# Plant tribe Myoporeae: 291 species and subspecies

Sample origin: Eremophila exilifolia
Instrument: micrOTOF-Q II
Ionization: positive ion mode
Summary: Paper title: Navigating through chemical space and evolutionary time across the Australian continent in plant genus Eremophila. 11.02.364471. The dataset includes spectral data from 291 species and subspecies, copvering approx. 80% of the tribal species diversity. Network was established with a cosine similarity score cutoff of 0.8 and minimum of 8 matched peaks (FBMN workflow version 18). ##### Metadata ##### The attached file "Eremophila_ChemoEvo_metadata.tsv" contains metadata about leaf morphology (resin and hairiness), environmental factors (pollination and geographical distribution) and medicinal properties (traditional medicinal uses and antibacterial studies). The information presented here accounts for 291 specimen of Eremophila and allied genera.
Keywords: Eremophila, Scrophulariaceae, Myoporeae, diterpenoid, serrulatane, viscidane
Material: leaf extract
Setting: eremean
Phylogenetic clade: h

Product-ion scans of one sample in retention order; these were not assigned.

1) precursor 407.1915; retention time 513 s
Medium (10-40%): 131.0834,135.0757,147.0792,149.0902,165.0898,173.0969,203.1070,221.1181,231.1027,250.1122,271.1291,283.1651. Strong (>40%): 175.0764,249.1108.

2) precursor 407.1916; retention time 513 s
Medium (10-40%): 97.0636,145.1003,147.0794,173.0979,176.0791,191.1047,203.1060,205.1232,233.1169,250.1172,283.1700,311.1680. Strong (>40%): 175.0736,249.1120.

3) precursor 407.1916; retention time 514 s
Medium (10-40%): 97.0652,145.0999,147.0802,161.0616,173.0979,176.0780,177.0908,203.1086,221.1188,250.1210,289.1429,329.1720. Strong (>40%): 175.0748,249.1116.

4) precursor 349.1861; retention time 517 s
Medium (10-40%): 119.0849,131.0883,255.1389. Strong (>40%): 81.0695,93.0695,105.0703,107.0848,109.0641,145.0988,157.0998,159.1129,161.0587,163.0730,175.0768.

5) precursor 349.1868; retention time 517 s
Medium (10-40%): 93.0692,105.0698,119.0851,133.1028,147.0815,157.1023,161.0586,175.1105,203.1072. Strong (>40%): 81.0697,109.0641,163.0766,175.0759,215.1059.

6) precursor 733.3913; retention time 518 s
Weak (<10%): 233.1170,249.1108,285.1848,291.1568,295.1684,303.1927,314.1771,333.1879,351.2115. Medium (10-40%): 313.1833,332.1961,350.2062. Strong (>40%): 331.1888,349.2026.

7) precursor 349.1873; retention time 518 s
Medium (10-40%): 105.0697,119.0850,127.1116,133.0992,163.0736,175.1076,199.1089,217.1233,233.1169. Strong (>40%): 81.0697,109.0648,161.0590,175.0754,215.1060.

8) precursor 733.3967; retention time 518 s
Weak (<10%): 233.1190,249.1133,267.1242,267.1470,285.1866,295.1661,303.1985,313.1780,332.1932,333.1917,351.2116. Medium (10-40%): 331.1913,350.2036. Strong (>40%): 349.2000.

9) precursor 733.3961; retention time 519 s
Weak (<10%): 249.1125,267.1234,285.1869,303.1952,313.1810,332.1946,351.2119. Medium (10-40%): 233.1185,331.1902,350.2041. Strong (>40%): 349.2009.

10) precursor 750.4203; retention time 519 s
Weak (<10%): 233.1187,331.1906,351.2104,368.2167,384.2340. Medium (10-40%): 350.2049,367.2128. Strong (>40%): 349.2006.

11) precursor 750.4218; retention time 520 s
Weak (<10%): 233.1147,267.1206,331.1939,351.2086,368.2142,384.2339. Medium (10-40%): 350.2046,367.2112. Strong (>40%): 349.2010.

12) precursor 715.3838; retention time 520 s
Weak (<10%): 234.1215,267.1807,285.1806,295.1678,314.1821,314.2188,351.2025. Medium (10-40%): 233.1143,303.1958,313.1837,332.1931,350.2037. Strong (>40%): 331.1908,349.2006.

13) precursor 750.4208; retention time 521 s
Weak (<10%): 233.1155,331.1898,332.1927,351.2054,368.2151,384.2364. Medium (10-40%): 350.2044,367.2114. Strong (>40%): 349.2020.

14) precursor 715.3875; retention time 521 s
Weak (<10%): 215.1031,249.1130,267.1241,285.1868,295.1664,303.1946,347.1935,351.2157. Medium (10-40%): 233.1145,313.1758,332.2009,350.1991. Strong (>40%): 331.1882,349.2012.

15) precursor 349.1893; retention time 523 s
Medium (10-40%): 125.0596,127.1123,151.0384,159.1144,175.1040,193.1223,203.1061,215.1066,217.1212,233.1179. Strong (>40%): 81.0694,109.0648,161.0603,175.0756.

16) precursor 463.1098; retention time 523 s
Weak (<10%): 164.1241,303.0809,317.0740,410.0453. Medium (10-40%): 302.0926. Strong (>40%): 301.0732.

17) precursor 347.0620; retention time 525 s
Medium (10-40%): 93.0698,175.1102,199.1126,203.1076,217.1228,289.0369,314.0411. Strong (>40%): 81.0700,109.0645,161.0596,175.0759,215.1087,331.0465,332.0510.

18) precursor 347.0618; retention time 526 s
Medium (10-40%): 81.0689,161.0593,175.0740,205.1201,215.1063,289.0336,297.0348,315.0443,317.0267,333.0571. Strong (>40%): 109.0642,314.0435,331.0459,332.0515.

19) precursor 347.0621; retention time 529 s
Weak (<10%): 133.0633. Medium (10-40%): 105.0699,109.0655,119.0867,163.0734,175.0731,289.0356,297.0386,315.0489,317.0293,333.0588. Strong (>40%): 314.0433,331.0431,332.0546.

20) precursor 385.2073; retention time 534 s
Medium (10-40%): 157.0979,173.0932,175.1073,227.1414,273.1508. Strong (>40%): 109.0630,123.0821,145.0999,175.0748,185.0978,191.1059,255.1428,295.1732,313.1808.

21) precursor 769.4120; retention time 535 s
Weak (<10%): 141.0999,251.1340,291.1554,292.1757,313.1817,313.2209,332.2159,386.2199. Medium (10-40%): 309.1719,331.1930,350.2017,367.2138,385.2198. Strong (>40%): 349.2020.

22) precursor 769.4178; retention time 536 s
Weak (<10%): 273.1576,295.1685,313.1887,384.2036,386.2400. Medium (10-40%): 291.1519,309.1661,331.1944,350.2056,351.2181,367.2118,368.2114,385.2224. Strong (>40%): 349.2046.

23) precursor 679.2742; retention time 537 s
Weak (<10%): 133.0940,137.0910,310.1019. Medium (10-40%): 178.0593,191.1430,209.1551,245.0739,291.1750,292.0868. Strong (>40%): 97.0278,167.0325,177.0554,291.0837,309.0963.

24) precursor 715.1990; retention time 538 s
Weak (<10%): 164.0443,233.1246,326.0987,341.1229,341.1888,349.2099. Medium (10-40%): 177.0570,179.0689,181.0489,325.0933. Strong (>40%): 163.0384.

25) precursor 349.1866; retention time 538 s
Medium (10-40%): 105.0682,125.0586,127.1122,151.0380,157.1028,161.0598,163.0743,175.0767,175.1069,233.1187,243.1347. Strong (>40%): 81.0697,109.0640,215.1066.

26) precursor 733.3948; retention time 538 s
Weak (<10%): 221.1248,234.1232,267.1234,303.1892,313.1839,332.1915,351.2014,368.2200. Medium (10-40%): 233.1149,331.1899,350.2062,367.2140. Strong (>40%): 349.2005.

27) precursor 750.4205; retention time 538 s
Weak (<10%): 233.1175,267.1331,313.1789,332.1900,348.1837,351.2082,365.1900,383.2169,384.2323. Medium (10-40%): 331.1912,350.2043,368.2152. Strong (>40%): 349.2004,367.2118.

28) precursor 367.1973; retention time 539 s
Medium (10-40%): 125.0609,127.1116,161.0605,187.1103,203.1068,217.1172,233.1163,243.1349,245.1187,249.1118. Strong (>40%): 81.0686,109.0644,175.0767,215.1056.

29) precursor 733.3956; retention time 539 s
Weak (<10%): 234.1194,267.1192,303.1963,313.1778,332.1942,351.2037,368.2104. Medium (10-40%): 233.1180,331.1878,350.2035,367.2106. Strong (>40%): 349.2012.

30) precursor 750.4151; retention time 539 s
Weak (<10%): 233.1178,313.1841,329.1708,347.1865,351.2126,369.2139,383.2005,383.2621,384.2235. Medium (10-40%): 331.1880,350.2041,368.2166. Strong (>40%): 349.2000,367.2106.

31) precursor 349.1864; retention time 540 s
Medium (10-40%): 121.0647,125.0591,127.1113,151.0387,161.0613,163.0747,175.0750,187.1139,199.1103,215.1053,217.1230,233.1171. Strong (>40%): 81.0688,109.0641.

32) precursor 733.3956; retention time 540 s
Weak (<10%): 267.1215,285.1752,303.1966,313.1794,332.1938,351.2111,368.2101. Medium (10-40%): 233.1189,331.1902,350.2032,367.2087. Strong (>40%): 349.2010.

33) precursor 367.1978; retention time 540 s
Medium (10-40%): 121.0661,127.1101,133.0994,151.0389,175.1090,203.1070,217.1206,233.1186. Strong (>40%): 81.0693,109.0652,161.0592,175.0759,215.1070,249.1081.

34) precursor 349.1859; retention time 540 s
Medium (10-40%): 105.0689,125.0588,151.0375,163.0729,175.0747,199.1080,203.1064,217.1223,233.1209. Strong (>40%): 81.0693,109.0638,127.1105,161.0591,215.1073.

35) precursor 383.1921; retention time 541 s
Medium (10-40%): 145.1004,147.0793,161.0614,163.1128,191.1060,203.0703,203.1036,255.1727,283.1671,302.1803,311.1656,329.1761. Strong (>40%): 175.0758,301.1775.

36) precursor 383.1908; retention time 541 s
Medium (10-40%): 109.0647,145.0976,149.0946,161.0597,203.0689,255.1673,273.1837,283.1660,293.1525,311.1611,329.1804. Strong (>40%): 163.1104,175.0745,301.1802.

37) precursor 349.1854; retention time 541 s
Medium (10-40%): 105.0702,119.0847,127.1113,161.0631,163.0758,175.0747,199.1113,217.1189,227.1108,233.1161,245.1170. Strong (>40%): 81.0680,109.0649,215.1062.

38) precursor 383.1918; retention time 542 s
Medium (10-40%): 109.0641,147.0790,161.0598,191.1070,203.0695,203.1041,273.1848,302.1819,311.1628. Strong (>40%): 163.1113,175.0755,283.1669,301.1803,329.1746.

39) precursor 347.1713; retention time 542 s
Medium (10-40%): 95.0502,105.0691,121.0987,125.0573,127.1113,145.0989,175.0730,175.1127,199.1114,215.1065,217.1232. Strong (>40%): 81.0698,109.0643,161.0587.

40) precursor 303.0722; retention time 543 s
Weak (<10%): 107.0541,119.0452,169.0100,184.0378,186.0263. Medium (10-40%): 147.0446. Strong (>40%): 168.0039,183.0284.

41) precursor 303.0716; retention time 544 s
Weak (<10%): 169.0073,184.0331,186.0140. Medium (10-40%): 147.0442,168.0053. Strong (>40%): 183.0281.

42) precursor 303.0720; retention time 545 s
Weak (<10%): 119.0474,169.0099,184.0322,186.0156. Medium (10-40%): 147.0431,168.0049. Strong (>40%): 183.0290.

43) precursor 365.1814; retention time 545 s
Medium (10-40%): 81.0705,105.0694,119.0847,133.0639,159.1169,161.0595,173.0957,175.1113,187.1145,217.1218,233.1185,245.1249. Strong (>40%): 109.0644,175.0752.

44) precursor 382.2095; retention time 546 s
Medium (10-40%): 97.1008,145.0981,147.0807,161.0576,163.1099,191.1015,255.1826,283.1669,311.1646. Strong (>40%): 175.0755,203.0685,233.1170,301.1788,329.1666.

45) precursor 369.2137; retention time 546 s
Medium (10-40%): 69.0702,81.0698,85.0635,95.0496,109.0647,149.1306,159.1157,161.0582,195.1348,287.2054,315.1929. Strong (>40%): 135.1152,175.0746,177.1264.

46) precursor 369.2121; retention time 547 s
Medium (10-40%): 85.0655,93.0705,107.0863,135.1201,147.0822,159.1178,161.0613,165.0940,287.1988,315.1931. Strong (>40%): 81.0704,109.0636,175.0756,177.1253.

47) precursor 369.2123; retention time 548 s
Medium (10-40%): 109.0646,121.0977,135.1164,147.0806,149.1292,195.1401,287.2037,315.1962. Strong (>40%): 69.0696,81.0696,159.1166,161.0630,175.0753,177.1264.

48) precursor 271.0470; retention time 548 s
Medium (10-40%): 91.0527,107.0433,109.0669,119.0520,145.0311,169.0641,180.1273,215.0678,225.0527,229.0688,243.0664,253.0471. Strong (>40%): 147.0406,153.0188.

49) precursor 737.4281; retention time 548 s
Weak (<10%): 287.2017,349.1944,351.2906,352.1777,353.2009,365.1969. Medium (10-40%): 305.2147,315.1899,333.2135,334.2058,351.2264,370.2227,371.2360. Strong (>40%): 369.2268.

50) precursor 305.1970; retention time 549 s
Weak (<10%): 69.0683,95.0509,105.0652,112.0180,135.1136,169.0124,185.0327,303.0820. Medium (10-40%): 81.0699,147.0418,148.0480,168.0064,184.0310. Strong (>40%): 183.0263.

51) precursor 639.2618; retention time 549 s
Weak (<10%): 273.0601,287.2080,292.2210,305.2049,315.1962,329.1818,333.2824,334.2064,351.2167,370.2546. Medium (10-40%): 272.0644,333.2057,369.2301. Strong (>40%): 271.0595.

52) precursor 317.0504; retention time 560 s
Weak (<10%): 105.0667,109.0599,217.0960,285.0412,301.0370,304.0495. Medium (10-40%): 303.0426. Strong (>40%): 302.0436.

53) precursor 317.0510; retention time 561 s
Weak (<10%): 107.0826,121.0319,141.0627,207.1102,273.0405,273.1825,301.0336. Medium (10-40%): 303.0432. Strong (>40%): 302.0411.

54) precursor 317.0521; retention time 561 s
Weak (<10%): 137.0598,167.0890,168.0022,169.0201,274.0336,304.0519. Medium (10-40%): 303.0450. Strong (>40%): 302.0431.

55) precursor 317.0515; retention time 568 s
Weak (<10%): 301.0355,304.0466. Medium (10-40%): 303.0462. Strong (>40%): 302.0424.

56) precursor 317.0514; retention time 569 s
Weak (<10%): 301.0330. Medium (10-40%): 303.0458. Strong (>40%): 302.0416.

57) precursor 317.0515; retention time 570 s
Weak (<10%): 301.0354. Medium (10-40%): 303.0450. Strong (>40%): 302.0425.

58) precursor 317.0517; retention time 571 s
Weak (<10%): 301.0327. Medium (10-40%): 303.0450. Strong (>40%): 302.0419.

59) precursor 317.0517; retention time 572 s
Weak (<10%): 301.0353. Medium (10-40%): 303.0446. Strong (>40%): 302.0419.

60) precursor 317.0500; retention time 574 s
Weak (<10%): 274.0465,301.0360,304.0484. Medium (10-40%): 303.0463. Strong (>40%): 302.0428.
